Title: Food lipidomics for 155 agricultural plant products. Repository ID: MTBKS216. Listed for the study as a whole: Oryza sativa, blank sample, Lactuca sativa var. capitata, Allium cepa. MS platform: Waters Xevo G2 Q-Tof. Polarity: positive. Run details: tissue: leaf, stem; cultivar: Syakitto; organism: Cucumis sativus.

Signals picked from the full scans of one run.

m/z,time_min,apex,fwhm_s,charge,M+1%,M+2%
125.108,2.77,3.7e2,16,-,-,-
811.519,2.79,1.3e3,12,-,-,-
792.511,2.79,1.2e3,9,-,-,-
807.521,2.79,7.0e2,3,-,-,-
793.503,2.79,4.8e2,6,-,-,-
975.556,2.79,3.9e2,11,-,-,-
586.422,2.80,1.2e3,12,-,-,-
784.471,2.80,4.1e2,5,-,-,-
832.531,2.80,3.8e2,7,-,-,-
428.784,2.85,1.8e3,11,-,-,-
856.567,2.85,3.7e2,12,-,-,-
149.932,2.88,1.2e3,64,-,-,-
420.270,2.88,1.1e3,14,-,-,-
601.313,2.88,6.4e2,16,-,-,-
207.157,2.88,3.7e2,22,-,-,-
604.435,2.90,1.6e3,17,-,-,-
491.347,2.90,1.1e3,9,-,-,-
699.518,2.90,9.2e2,12,-,-,-
435.300,2.90,7.7e2,8,-,-,-
681.494,2.90,6.4e2,12,-,-,-
568.418,2.90,6.0e2,11,-,-,-
846.547,2.90,5.9e2,10,-,-,-
349.275,2.90,5.3e2,11,-,-,-
681.513,2.90,4.7e2,13,-,-,-
199.168,2.90,3.7e2,14,-,-,-
818.568,2.93,1.0e3,12,1,56,-
683.521,2.93,9.4e2,7,-,-,-
882.581,2.93,7.9e2,13,1,44,-
847.542,2.93,5.3e2,17,-,-,-
142.025,2.93,3.5e2,14,-,-,-
213.185,2.96,4.0e2,14,-,-,-
129.101,2.96,3.5e2,19,-,-,-
628.462,2.99,1.3e3,9,1,48,-
790.557,2.99,8.8e2,10,-,-,-
779.517,2.99,7.2e2,16,-,-,-
791.524,2.99,7.0e2,9,-,-,-
778.546,2.99,5.3e2,20,-,-,-
416.786,2.99,5.1e2,7,-,-,-
361.245,2.99,4.6e2,9,-,-,-
831.505,2.99,4.5e2,13,-,-,-
188.958,3.03,9.1e2,17,-,-,-
427.355,3.03,6.6e2,6,-,-,-
429.787,3.03,6.4e2,19,-,-,-
800.552,3.06,9.9e2,14,-,-,-
170.127,3.06,9.2e2,19,-,-,-
846.571,3.06,6.7e2,9,-,-,-
411.785,3.09,1.6e3,11,-,-,-
351.267,3.09,1.1e3,14,-,-,-
221.150,3.09,7.5e2,20,-,-,-
770.536,3.12,1.1e3,17,-,-,-
169.136,3.12,5.4e2,22,-,-,-
813.582,3.12,5.1e2,16,-,-,-
209.082,3.15,1.6e3,14,-,-,-
791.533,3.15,1.1e3,10,-,-,-
449.332,3.15,9.6e2,7,-,-,-
713.511,3.15,4.9e2,14,-,-,-
333.256,3.18,1.8e3,12,-,-,-
429.796,3.18,9.7e2,18,-,-,-
837.563,3.18,7.7e2,16,-,-,-
757.510,3.18,7.1e2,19,-,-,-
712.495,3.22,8.2e2,21,-,-,-
781.531,3.22,7.4e2,10,-,-,-
188.958,3.22,7.0e2,29,-,-,-
753.488,3.22,5.8e2,24,-,-,-
411.279,3.22,5.5e2,13,-,-,-
779.542,3.25,1.2e3,9,-,-,-
796.544,3.25,9.8e2,19,1,42,-
689.500,3.25,8.6e2,19,-,-,-
443.811,3.25,7.7e2,7,-,-,-
690.500,3.25,6.9e2,42,-,-,-
826.503,3.25,5.0e2,17,-,-,-
842.601,3.25,4.1e2,21,-,-,-
597.405,3.29,1.4e3,11,-,-,-
774.560,3.29,9.0e2,13,-,-,-
773.564,3.29,5.8e2,13,-,-,-
816.546,3.29,5.6e2,12,-,-,-
426.298,3.33,1.4e3,9,-,-,-
840.561,3.33,1.4e3,13,-,-,-
829.597,3.33,1.1e3,19,-,-,-
170.132,3.33,8.0e2,35,-,-,-
690.487,3.33,7.2e2,15,-,-,-
757.555,3.33,5.4e2,21,-,-,-
730.506,3.33,5.0e2,17,-,-,-
821.538,3.36,1.6e3,17,-,-,-
321.315,3.36,1.3e3,6,-,-,-
404.774,3.36,1.3e3,8,-,-,-
334.266,3.36,1.2e3,12,-,-,-
612.462,3.36,4.4e2,11,-,-,-
861.540,3.40,1.8e3,11,-,-,-
601.434,3.43,8.3e2,19,-,-,-
715.510,3.43,6.7e2,12,-,-,-
818.529,3.50,8.1e2,12,-,-,-
852.577,3.53,1.5e3,11,-,-,-
758.530,3.57,1.3e3,10,-,-,-
184.072,3.60,1.5e3,6,-,-,-
1527.051,3.64,1.3e3,13,-,-,-
821.572,3.64,1.1e3,13,-,-,-
791.536,3.67,1.7e3,17,-,-,-
822.564,3.67,1.7e3,9,-,-,-
1555.030,3.67,1.7e3,13,-,-,-
814.566,3.67,1.5e3,6,-,-,-
689.495,3.67,1.4e3,9,-,-,-
1470.998,3.67,1.2e3,8,-,-,-
1530.051,3.67,6.5e2,17,-,-,-
774.567,3.75,5.3e2,15,-,-,-
925.523,3.86,1.2e3,13,-,-,-
602.523,3.86,8.3e2,9,-,-,-
1449.034,3.89,1.7e3,13,-,-,-
553.439,3.89,1.5e3,24,-,-,-
424.796,3.89,1.2e3,11,-,-,-
1433.997,3.89,9.7e2,13,-,-,-
184.074,3.97,1.7e3,11,-,-,-
1511.076,3.97,7.7e2,13,-,-,-
1562.115,4.00,7.6e2,22,-,-,-
895.664,4.04,9.0e2,17,1,65,-
553.434,4.07,1.3e3,15,-,-,-
841.621,4.11,1.3e3,13,-,-,-
807.582,4.11,7.4e2,24,-,-,-
710.479,4.11,5.5e2,30,-,-,-
897.688,4.14,1.7e3,11,-,-,-
1458.065,4.14,1.3e3,13,-,-,-
1419.048,4.14,1.1e3,17,1,87,-
1525.078,4.14,9.0e2,11,-,-,-
937.559,4.14,7.5e2,8,-,-,-
735.541,4.18,1.5e3,13,-,-,-
868.624,4.22,1.5e3,36,-,-,-
1431.035,4.22,1.0e3,9,-,-,-
1563.109,4.26,8.4e2,19,-,-,-
775.550,4.29,1.1e3,17,-,-,-
1459.049,4.29,4.8e2,17,-,-,-
188.959,4.32,7.0e2,27,-,-,-
794.588,4.36,1.3e3,31,-,-,-
814.560,4.43,1.3e3,22,1,65,-
792.554,4.43,1.2e3,12,-,-,-
567.408,4.43,5.5e2,14,-,-,-
607.514,4.47,8.6e2,12,-,-,-
996.649,4.47,3.6e2,17,-,-,-
966.586,4.50,1.1e3,10,1,89,-
869.662,4.53,6.9e2,10,-,-,-
841.644,4.56,6.6e2,8,-,-,-
335.252,4.60,1.3e3,8,-,-,-
811.622,4.60,7.5e2,14,-,-,-
764.612,4.60,4.1e2,29,-,-,-
917.581,4.63,5.2e2,11,-,-,-
171.146,4.63,4.3e2,15,-,-,-
597.484,4.67,8.3e2,21,-,-,-
786.447,4.67,7.6e2,9,-,-,-
995.648,4.67,7.2e2,15,-,-,-
829.562,4.67,6.8e2,13,-,-,-
786.722,4.67,6.6e2,15,-,-,-
595.528,4.69,6.6e2,9,-,-,-
732.545,4.69,6.4e2,11,-,-,-
845.635,4.69,5.4e2,9,-,-,-
828.578,4.69,4.6e2,17,-,-,-
207.161,4.69,4.5e2,25,-,-,-
577.518,4.72,3.6e2,13,-,-,-
919.565,4.75,4.9e2,13,-,-,-
911.690,4.77,9.6e2,7,-,-,-
167.034,4.77,3.8e2,29,-,-,-
766.557,4.77,3.6e2,19,-,-,-
910.686,4.81,8.8e2,30,-,-,-
797.560,4.81,6.1e2,26,-,-,-
627.542,4.81,4.3e2,15,-,-,-
841.658,4.81,3.7e2,12,-,-,-
188.958,4.84,8.6e2,97,-,-,-
811.594,4.84,6.5e2,17,-,-,-
691.511,4.84,4.5e2,20,-,-,-
601.409,4.84,4.4e2,12,-,-,-
675.562,4.88,1.1e3,7,-,-,-
816.562,4.88,7.1e2,15,-,-,-
870.672,4.88,5.7e2,12,-,-,-
765.630,4.88,4.6e2,8,-,-,-
977.618,4.88,3.5e2,18,-,-,-
391.281,4.92,1.4e3,17,-,-,-
949.592,4.92,1.2e3,14,-,-,-
710.468,4.92,8.8e2,10,-,-,-
840.609,4.92,7.2e2,12,-,-,-
207.164,4.92,3.6e2,12,-,-,-
950.583,4.95,1.7e3,16,-,-,-
147.932,4.95,1.0e3,61,-,-,-
584.539,4.95,7.3e2,7,-,-,-
448.835,4.95,5.3e2,8,-,-,-
713.496,4.95,4.3e2,21,-,-,-
689.484,4.95,3.7e2,10,-,-,-
660.554,4.98,1.5e3,6,-,-,-
791.640,4.98,1.2e3,7,-,-,-
1591.157,4.98,1.1e3,11,-,-,-
870.581,4.98,9.2e2,11,-,-,-
896.645,4.98,7.1e2,10,-,-,-
839.610,4.98,6.7e2,11,-,-,-
887.556,4.98,6.2e2,19,-,-,-
628.496,4.98,5.3e2,11,-,-,-
715.526,4.98,4.2e2,8,-,-,-
190.958,5.01,9.1e2,68,-,-,-
925.698,5.01,8.5e2,9,-,-,-
128.107,5.01,5.6e2,26,-,-,-
657.577,5.02,1.6e3,18,-,-,-
391.287,5.02,1.4e3,17,-,-,-
149.026,5.02,7.8e2,12,-,-,-
714.514,5.04,8.8e2,16,-,-,-
